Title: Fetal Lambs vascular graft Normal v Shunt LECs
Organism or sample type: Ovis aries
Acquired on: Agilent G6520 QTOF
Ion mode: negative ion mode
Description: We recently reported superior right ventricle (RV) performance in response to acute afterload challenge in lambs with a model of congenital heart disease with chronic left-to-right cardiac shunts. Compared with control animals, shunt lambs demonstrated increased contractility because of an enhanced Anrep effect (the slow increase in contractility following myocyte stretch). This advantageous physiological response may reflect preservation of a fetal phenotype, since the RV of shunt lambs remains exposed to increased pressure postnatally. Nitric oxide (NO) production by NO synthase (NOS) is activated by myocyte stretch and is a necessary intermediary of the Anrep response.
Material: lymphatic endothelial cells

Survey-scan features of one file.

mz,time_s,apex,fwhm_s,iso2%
761.579,127,7.1e3,16,45
318.904,128,6.9e3,17,-
329.174,128,5.9e3,40,-
59.014,129,1.6e4,28,-
428.872,129,1.6e4,17,-
316.907,129,5.7e3,17,-
336.327,130,1.2e5,20,5
430.869,130,1.3e4,18,48
536.504,130,9.7e3,22,-
426.875,130,8.7e3,17,-
221.010,131,5.8e3,10,-
445.187,133,8.0e3,25,-
198.074,135,1.0e4,21,-
318.114,135,6.2e3,10,-
210.075,136,6.8e3,24,-
458.187,136,6.6e3,20,-
373.175,138,6.0e3,20,-
318.116,139,6.5e3,15,-
880.021,139,5.5e3,54,-
296.135,140,7.2e4,24,-
982.020,140,1.5e4,55,-
221.022,140,7.9e3,19,-
255.132,141,3.5e4,19,-
269.147,141,1.4e4,18,-
116.072,142,7.6e5,21,-
130.087,142,1.9e5,21,1
310.149,142,2.2e4,20,-
89.025,142,1.8e4,115,-
240.969,148,8.8e3,151,61
201.027,153,8.8e3,22,-
217.029,157,6.4e3,4,-
215.033,158,1.3e4,11,-
966.998,160,5.9e4,20,4
955.972,160,5.9e4,17,35
982.991,160,5.4e4,18,4
119.036,160,4.5e4,142,-
151.055,160,4.4e4,10,-
1015.983,160,2.2e4,17,10
996.009,160,1.2e4,46,-
121.043,160,7.6e3,14,-
264.160,160,5.6e3,12,-
235.181,161,5.5e3,6,-
818.627,162,8.5e3,5,-
761.576,162,8.2e3,5,-
748.529,163,3.2e4,8,-
750.542,163,2.5e4,8,14
722.512,163,1.6e4,7,19
774.542,163,1.6e4,7,-
776.557,163,1.1e4,7,-
772.528,163,1.1e4,6,-
746.514,163,1.0e4,8,-
764.535,163,5.9e3,5,88
726.543,165,7.6e3,8,-
700.528,165,6.9e3,9,19
269.147,166,1.8e4,58,-
871.548,169,3.0e4,7,-
865.504,169,2.5e4,7,-
130.087,170,2.7e5,88,-
843.518,170,5.8e4,7,-
869.533,170,5.5e4,7,-
867.518,170,5.2e4,7,-
819.518,170,4.4e4,8,-
845.533,170,4.4e4,7,-
841.503,170,4.1e4,7,-
847.548,170,1.7e4,7,28
823.547,170,1.6e4,8,21
839.488,170,7.5e3,7,-
821.533,171,3.7e4,8,-
817.503,171,2.2e4,8,-
795.519,171,2.1e4,7,-
797.531,171,1.2e4,8,-
815.487,171,5.7e3,7,-
793.503,172,1.1e4,7,-
771.517,173,6.0e3,9,-
421.226,175,4.5e4,7,8
773.533,175,1.6e4,11,-
775.546,175,7.7e3,10,-
321.210,175,7.7e3,7,-
465.305,176,1.6e4,6,-
464.313,176,1.2e4,12,-
500.277,176,8.8e3,16,15
478.293,176,7.7e3,16,-
256.135,176,5.6e3,63,-
747.518,177,3.5e4,9,-
462.298,177,8.6e3,13,-
307.194,177,7.2e3,7,-
436.282,177,5.5e3,16,-
293.179,178,2.1e4,7,-
116.072,179,1.1e6,74,-
309.173,179,5.6e3,6,-
349.205,179,5.4e3,7,-
279.163,180,5.8e3,9,-
255.132,181,4.2e4,64,-
265.148,182,3.7e4,9,7
465.292,182,1.3e4,7,-
339.199,182,1.1e4,9,-
367.356,183,1.8e4,8,-
325.184,184,2.9e4,9,-
221.023,184,8.7e3,94,-
365.342,185,5.8e4,9,-
363.325,185,8.7e3,10,-
311.167,186,2.6e4,10,-
339.326,186,1.5e4,9,-
387.326,186,8.1e3,9,-
118.076,186,6.7e3,68,-
467.303,186,6.3e3,12,14
355.282,187,5.9e3,6,-
337.310,188,2.3e4,10,-
297.146,188,1.5e4,10,-
359.294,188,1.5e4,12,-
243.062,188,7.5e3,79,-
311.295,189,2.0e4,11,-
333.278,189,1.0e4,13,-
357.281,189,9.1e3,12,-
239.072,189,7.4e3,10,-
298.148,189,6.1e3,58,-
223.100,190,8.0e3,11,-
309.279,191,2.9e4,13,-
325.280,191,5.6e3,8,-
283.265,192,6.7e5,15,2
327.234,192,8.7e4,13,-
329.248,192,7.7e4,14,-
331.263,192,4.6e4,12,-
209.085,192,3.3e4,12,-
307.263,192,1.0e4,15,-
295.262,194,8.2e3,13,-
281.249,195,3.1e5,16,-
885.550,195,1.0e5,15,18
303.233,195,8.2e4,15,-
305.247,195,2.3e4,15,-
883.534,195,2.2e4,15,-
269.247,195,2.0e4,14,-
871.535,195,8.5e3,16,22
911.565,195,5.9e3,14,-
248.972,197,1.6e4,16,-
249.012,197,9.2e3,8,-
279.233,198,5.6e4,18,-
271.228,198,1.1e4,18,-
267.232,198,9.5e3,18,-
297.140,198,8.2e3,31,-
559.302,198,8.1e3,18,-
255.233,199,4.0e5,19,2
301.218,199,1.5e4,16,-
857.519,199,6.0e3,16,-
555.272,200,1.5e4,19,-
557.287,200,1.4e4,19,-
509.290,200,5.5e3,17,-
253.217,201,2.3e4,18,-
241.217,201,1.3e4,20,-
239.127,202,8.7e3,21,-
243.196,202,7.0e3,20,-
531.272,203,8.4e3,20,-
227.201,205,2.3e4,22,-
258.923,206,1.7e4,12,-
157.037,206,5.8e3,51,-
254.929,207,1.2e5,12,70
277.146,207,7.8e3,23,-
187.007,208,1.6e4,13,9
299.258,210,1.2e4,21,-
201.029,210,5.8e3,116,-
199.170,211,9.9e3,22,-
172.991,213,2.0e4,14,-
297.243,214,1.5e4,22,-
293.177,215,2.8e4,13,-
433.331,215,1.9e4,23,-
171.138,219,1.2e4,17,-
366.110,220,5.5e3,37,-
175.043,221,6.3e3,126,-
114.055,222,1.0e4,104,-
369.120,222,8.7e3,63,-
344.134,224,1.9e4,27,-
303.132,224,7.2e3,34,-
328.112,224,5.8e3,18,-
164.072,225,1.2e5,30,1
157.123,225,3.5e4,14,-
367.105,225,2.1e4,59,-
147.045,225,1.1e4,29,-
148.044,226,1.5e4,18,-
253.124,227,9.1e3,27,-
243.176,230,5.5e3,10,-
129.056,231,2.8e4,14,-
599.319,232,1.3e4,14,13
171.102,232,7.3e3,15,-
204.981,234,2.5e4,23,-
143.107,234,1.1e4,16,-
487.174,235,6.3e4,13,18
498.288,235,1.1e4,14,-
310.142,235,1.0e4,7,-
307.112,236,4.3e5,13,6
229.135,236,3.7e4,14,2
329.095,236,6.6e3,16,12
615.231,237,3.8e4,10,18
233.093,237,9.8e3,13,-
187.133,237,8.8e3,18,-
838.558,237,6.4e3,16,23
637.213,237,6.3e3,10,19
836.543,238,1.1e4,16,-
446.173,238,8.3e3,15,-
834.529,239,8.4e3,15,-
370.110,239,6.3e3,9,-
